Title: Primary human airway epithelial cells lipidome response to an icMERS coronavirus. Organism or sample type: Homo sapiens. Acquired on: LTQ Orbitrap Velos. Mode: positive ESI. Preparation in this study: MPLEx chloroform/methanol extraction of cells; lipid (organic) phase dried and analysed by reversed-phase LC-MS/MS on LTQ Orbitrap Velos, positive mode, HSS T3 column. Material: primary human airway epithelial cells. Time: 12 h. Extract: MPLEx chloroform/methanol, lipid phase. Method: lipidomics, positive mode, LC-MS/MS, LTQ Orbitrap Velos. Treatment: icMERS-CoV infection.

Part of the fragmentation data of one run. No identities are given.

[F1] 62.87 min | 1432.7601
552.5140/44.7
792.3047/27.9
839.6031/20.1
1068.9620/25.5
1102.2122/41.4
1241.3646/100.0
1248.3070/38.5
1260.4644/21.2
1375.3438/32.7
1415.2328/60.0

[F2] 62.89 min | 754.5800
363.3138/24.4
364.2946/100.0
365.3048/18.1
390.2963/67.3
391.3216/45.9
392.2983/91.6
695.5859/7.4
710.6198/5.2
711.7067/7.4
736.7450/49.0

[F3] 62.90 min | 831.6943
184.0633/100.0
184.8446/3.5
646.6193/10.0
669.8995/15.6
690.8082/2.6
788.1462/2.6
788.8767/6.4
813.8153/18.4

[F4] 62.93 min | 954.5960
184.0734/36.1
264.2683/5.7
334.1281/5.0
350.1515/100.0
378.1829/16.9
387.4145/5.0
677.7835/5.8
828.8754/5.2
936.9252/5.0
949.2407/5.1

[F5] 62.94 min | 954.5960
350.2181/100.0
378.1920/22.4
395.2760/14.0
823.8929/17.5
847.8168/13.1
894.8811/26.5
908.9645/12.7
936.1162/34.1
936.9585/50.7
937.9254/13.9

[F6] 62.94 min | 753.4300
120.9660/19.7
164.0084/58.6
292.3008/10.0
363.2895/33.9
364.2920/25.9
390.2780/9.5
590.5598/22.4
612.5403/12.7
709.5172/13.2
710.5187/100.0

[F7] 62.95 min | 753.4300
363.3555/11.7
364.2966/9.9
390.3145/67.7
391.3283/58.3
414.3332/14.9
628.7592/9.9
629.7548/12.9
709.6367/92.5
710.6415/100.0
735.6703/29.4

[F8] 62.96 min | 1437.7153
836.1558/40.9
849.7271/76.3
1133.2042/44.8
1181.0714/54.1
1235.0758/37.8
1265.2579/49.9
1266.1598/46.2
1377.9795/49.3
1378.8246/100.0
1402.4197/58.5

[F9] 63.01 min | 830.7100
184.0337/16.2
185.1230/3.6
645.7805/17.9
650.9471/2.4
667.9171/2.3
668.7557/100.0
689.7070/7.0
787.7766/21.5
812.8035/14.1

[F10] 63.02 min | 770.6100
184.0737/100.0
339.2900/4.3
341.3055/3.1
353.3048/2.5
367.3214/11.0
381.3371/41.9
390.2770/7.1
393.3369/4.7
629.5503/14.4
770.6052/3.0

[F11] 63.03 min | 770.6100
184.0266/19.3
367.3376/6.6
378.3261/9.7
381.3715/25.1
390.3111/93.8
404.3430/25.3
432.4102/9.1
629.6254/100.0
711.6805/10.9
752.7242/22.1

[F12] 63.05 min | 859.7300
184.0119/100.0
325.1743/5.0
533.2457/5.7
673.8984/4.8
674.6946/45.7
696.8794/6.0
697.7772/14.8
799.7366/6.1
801.7637/9.2
841.8239/29.6

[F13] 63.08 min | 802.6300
184.0062/33.1
617.6857/2.6
659.6833/7.3
660.7075/11.2
661.7103/100.0
759.6608/3.4

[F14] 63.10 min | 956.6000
184.0734/4.5
252.2685/13.7
264.2687/100.0
282.2795/12.8
292.2999/2.6
350.1551/2.4
356.1047/4.0
368.3887/2.8
370.1188/3.9
616.6404/2.5

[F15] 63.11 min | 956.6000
350.1253/5.8
356.2384/5.2
370.2820/5.5
614.7339/100.0
616.8176/18.4
632.7782/90.1
794.8517/18.2
896.9579/5.6
938.1135/9.4
938.9801/14.3

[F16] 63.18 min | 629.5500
264.3034/100.0
265.2972/60.0
341.3248/12.5
347.3813/8.3
383.4713/8.3
555.7055/7.9
573.6122/11.5
601.8552/10.2
610.7499/6.3
611.7147/69.3

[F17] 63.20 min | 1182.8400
552.4674/24.5
566.4265/21.9
578.3864/71.7
580.3307/31.6
620.5348/22.3
696.6822/63.7
1020.9811/29.4
1122.5933/34.8
1139.1948/25.2
1165.0834/100.0

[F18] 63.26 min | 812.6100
184.1060/100.0
605.6741/12.8
627.6934/12.8
631.8257/13.4
632.7650/45.8
650.7859/17.0
671.7360/36.0
725.6501/14.2
752.8662/11.7
753.7198/65.9

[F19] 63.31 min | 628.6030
262.2961/3.3
264.3002/100.0
265.0800/2.9
382.4483/6.4
383.3910/3.7
411.4264/4.0
467.5197/4.9
600.7521/8.8
610.7397/19.5

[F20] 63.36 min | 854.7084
125.0000/4.6
184.0734/100.0
671.6137/13.0

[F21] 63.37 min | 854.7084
183.9643/10.0
669.7538/2.7
671.7933/5.1
713.7622/2.2
767.6786/2.9
794.7208/6.5
795.7040/100.0
796.7593/4.4
836.9609/10.2
837.6556/8.9

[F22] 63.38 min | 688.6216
670.8510/100.0
671.7332/61.5

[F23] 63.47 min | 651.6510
264.2689/54.6
265.2716/81.2
266.2744/45.9
282.2787/42.7
283.2825/72.0
284.2866/25.3
300.2908/57.0
301.2936/100.0
302.2971/50.6
633.6286/53.9

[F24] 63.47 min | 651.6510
264.3218/10.0
265.2531/16.0
282.3160/15.1
283.3333/17.0
301.2989/21.4
302.3762/15.4
593.7170/100.0
632.8082/60.5
633.7605/90.1
634.7808/20.3

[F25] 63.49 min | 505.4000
123.1250/5.7
193.1632/15.6
283.0668/6.6
417.2494/9.5
445.3476/6.3
447.4510/10.9
487.4875/100.0
488.4360/20.0
489.5829/4.5
497.0197/5.6

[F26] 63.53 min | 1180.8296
542.4906/46.9
552.3480/82.2
577.4138/100.0
578.3811/49.6
838.8073/44.0
841.8734/55.6
984.9597/54.9
1064.0377/56.4
1163.0513/99.9
1163.8741/88.7

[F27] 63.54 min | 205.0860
92.0296/38.6
105.8760/36.5
107.0853/59.9
121.1010/100.0
130.1225/64.2
135.1168/98.1
147.1203/43.2
149.1327/62.9
163.1103/60.2
203.0859/79.0

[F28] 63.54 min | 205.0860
109.0893/9.1
117.1373/3.8
129.1147/4.0
149.0023/100.0
152.0452/2.4
161.0969/2.6
170.1840/9.0
177.0061/5.7
187.1723/33.3
188.1424/13.3

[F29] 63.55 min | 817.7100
184.0218/100.0
184.9665/17.8
185.9915/5.3
631.8197/4.6
632.6737/43.6
676.7002/2.1
799.8914/16.6

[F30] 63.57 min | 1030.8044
400.2859/8.1
426.2708/14.1
428.2659/70.2
454.2438/41.0
468.2854/12.6
625.6504/15.2
687.7359/43.9
723.6218/100.0
749.6719/12.7
1012.9210/31.9

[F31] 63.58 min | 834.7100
184.0889/100.0
185.0831/20.4
390.3977/5.5
444.4503/4.9
649.7979/4.8
651.7888/9.6
747.6124/24.1
775.6831/55.4
791.6300/2.8
816.8319/25.6

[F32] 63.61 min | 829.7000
184.0497/100.0
184.9847/23.2
185.9903/6.0
644.7698/6.8
667.8719/3.3
687.7932/2.4
688.7560/13.3
770.7554/5.3
811.8275/41.4
812.8818/2.4

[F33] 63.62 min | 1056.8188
454.2142/100.0
468.2319/15.1
474.4668/4.3
482.2456/6.7
522.4462/4.3
542.5378/4.4
665.9744/4.2
717.4960/4.6
814.1653/4.8
826.5821/4.2

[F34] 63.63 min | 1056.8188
356.3647/4.7
374.2767/5.9
426.3994/4.7
454.2424/100.0
463.4702/5.7
468.2454/19.9
482.3962/6.8
496.3502/9.6
801.5831/11.0
1039.0173/21.8

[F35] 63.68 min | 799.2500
184.0580/100.0
185.0999/5.6
558.5447/5.5
657.7690/10.0
658.7064/30.5
738.8824/5.0
739.7617/15.0
740.6720/18.6
780.9974/4.5
781.8379/8.1

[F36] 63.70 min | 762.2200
184.0668/100.0
185.0706/19.8
281.0944/27.4
282.0770/18.3
283.0628/37.4
431.1748/24.9
433.1418/18.5
505.1896/44.0
506.2271/23.3
507.2109/42.3

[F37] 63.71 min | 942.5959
325.1356/31.5
353.2857/29.2
356.0756/84.1
379.3083/25.9
457.3391/50.0
561.5020/52.9
691.5040/74.1
769.5927/100.0
923.9752/26.8
924.9391/57.9

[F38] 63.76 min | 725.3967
333.3425/28.6
340.0486/19.4
351.3801/100.0
364.3811/4.9
627.6871/12.0
666.5992/16.0
681.6165/27.9
682.6520/10.8
706.6643/11.5
708.2556/80.3

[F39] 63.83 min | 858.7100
184.0763/98.4
185.1221/12.4
673.7421/100.0
674.5299/4.8
696.8479/4.6
798.6777/6.2
799.8076/9.4
800.7378/4.5
840.8319/75.6
841.6184/4.3

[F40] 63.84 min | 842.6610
184.0416/90.6
184.9593/14.5
657.7542/12.6
658.7085/100.0
783.8179/3.5
784.8676/3.7
785.8820/2.8
824.9753/2.6
825.9091/13.5
826.8184/3.1

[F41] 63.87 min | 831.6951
184.0356/100.0
185.0166/17.9
355.2266/2.9
647.7436/8.0
773.7988/2.4
789.6561/4.1
814.7881/55.6

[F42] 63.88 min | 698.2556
149.0450/69.1
167.0555/26.5
221.0845/98.9
225.0431/100.0
239.0950/73.2
281.0513/29.7
295.1033/37.4
299.0619/62.7
355.0702/12.2
369.1221/15.0

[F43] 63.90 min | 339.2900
81.0422/11.9
95.0800/18.1
109.0883/13.7
121.1257/15.5
135.0696/18.6
149.0603/12.7
247.2141/40.5
265.2470/89.8
321.3294/12.2
339.2934/100.0

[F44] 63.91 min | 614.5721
356.1040/4.9
357.1311/8.2
359.0996/6.2
415.4258/6.7
483.6579/100.0
497.7564/5.3
579.7407/52.1
595.8943/10.5
596.8759/22.2
597.6231/34.8

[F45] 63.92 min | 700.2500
149.0449/70.5
167.0556/27.3
221.0844/100.0
223.0808/30.5
225.0430/97.8
227.0391/31.2
239.0950/66.1
295.1030/32.3
299.0618/47.1
301.0591/29.2

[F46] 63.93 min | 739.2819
340.0843/17.7
347.3777/27.0
365.4172/100.0
608.9867/13.6
614.6736/8.5
618.7880/10.7
641.7836/7.3
720.9139/11.2
721.7859/15.5
722.5541/46.9

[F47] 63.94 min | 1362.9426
527.1920/23.8
646.7246/30.2
1006.3615/40.9
1063.7347/33.3
1064.8214/29.3
1108.9478/25.2
1120.9661/46.6
1245.2664/27.0
1271.5247/27.3
1345.3204/100.0

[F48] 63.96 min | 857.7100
184.0288/100.0
184.7862/3.3
672.8379/6.2
695.8796/8.4
797.8472/10.6
798.7450/15.6
839.8416/71.3
840.7435/4.7

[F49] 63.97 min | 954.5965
392.3511/34.7
429.3174/37.1
561.4313/61.7
575.7463/44.1
760.7256/69.2
781.6725/92.0
859.7727/40.2
894.7982/38.3
936.0586/78.9
937.0237/100.0

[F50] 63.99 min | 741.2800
106.8939/9.3
266.2844/64.2
294.3153/100.0
295.3189/19.9
370.4043/18.1
371.4052/13.7
476.2094/7.5
488.3782/9.1
521.5250/7.0
556.3368/7.0

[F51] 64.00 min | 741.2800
266.3320/51.6
365.3342/27.5
371.4560/100.0
609.9689/41.6
681.6827/33.0
682.5864/42.5
698.7710/28.4
722.8076/42.1
723.6998/98.9
724.5321/37.0

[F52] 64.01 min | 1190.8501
562.3536/21.6
686.8802/42.8
703.9513/59.8
704.8429/44.4
834.8804/19.6
1027.8798/35.8
1028.9573/100.0
1144.6489/21.7
1155.4198/24.9
1173.0573/45.4

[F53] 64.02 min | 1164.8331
534.4939/43.7
560.3464/32.8
562.4688/35.3
578.3660/32.9
659.8247/80.6
660.8239/83.5
678.8793/89.2
840.3635/39.3
1002.8186/100.0
1147.1321/92.0

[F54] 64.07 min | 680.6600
264.2690/14.3
265.2528/4.8
282.2796/25.5
300.2901/27.1
318.3006/13.5
328.3217/2.2
363.3625/3.2
644.6345/12.3
662.6453/100.0
680.6547/8.0

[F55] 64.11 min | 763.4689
184.0608/26.2
185.1006/9.3
322.0499/22.4
390.4701/48.3
408.4928/100.0
579.7488/11.2
640.7897/64.6
665.8134/14.1
746.9291/26.8
747.5739/44.5

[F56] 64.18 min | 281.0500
151.1735/12.5
193.2309/10.5
205.1387/33.5
206.2119/49.2
207.2016/40.7
211.1931/8.4
221.1464/33.9
222.2113/8.8
262.3006/15.1
263.2870/100.0

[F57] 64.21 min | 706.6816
184.0918/89.5
565.8329/20.3
579.4705/15.7
580.4368/15.4
630.7981/81.4
646.8821/10.6
648.6912/100.0
663.5798/11.9
687.8766/8.4
688.8033/52.7

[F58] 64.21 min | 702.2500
149.0450/82.0
221.0845/82.1
223.0811/76.3
225.0434/95.9
226.0434/48.4
227.0393/81.1
239.0950/70.8
241.0921/54.5
301.0590/54.9
339.2898/100.0

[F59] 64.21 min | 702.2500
221.1000/20.4
223.0838/26.0
295.1823/16.0
296.1590/14.5
297.1709/35.6
364.3105/71.1
371.1919/46.3
372.2263/24.6
373.1801/21.4
685.1774/100.0

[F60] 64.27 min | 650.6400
558.7514/2.0
592.7404/2.9
614.9548/2.0
632.7368/100.0
633.7529/12.2
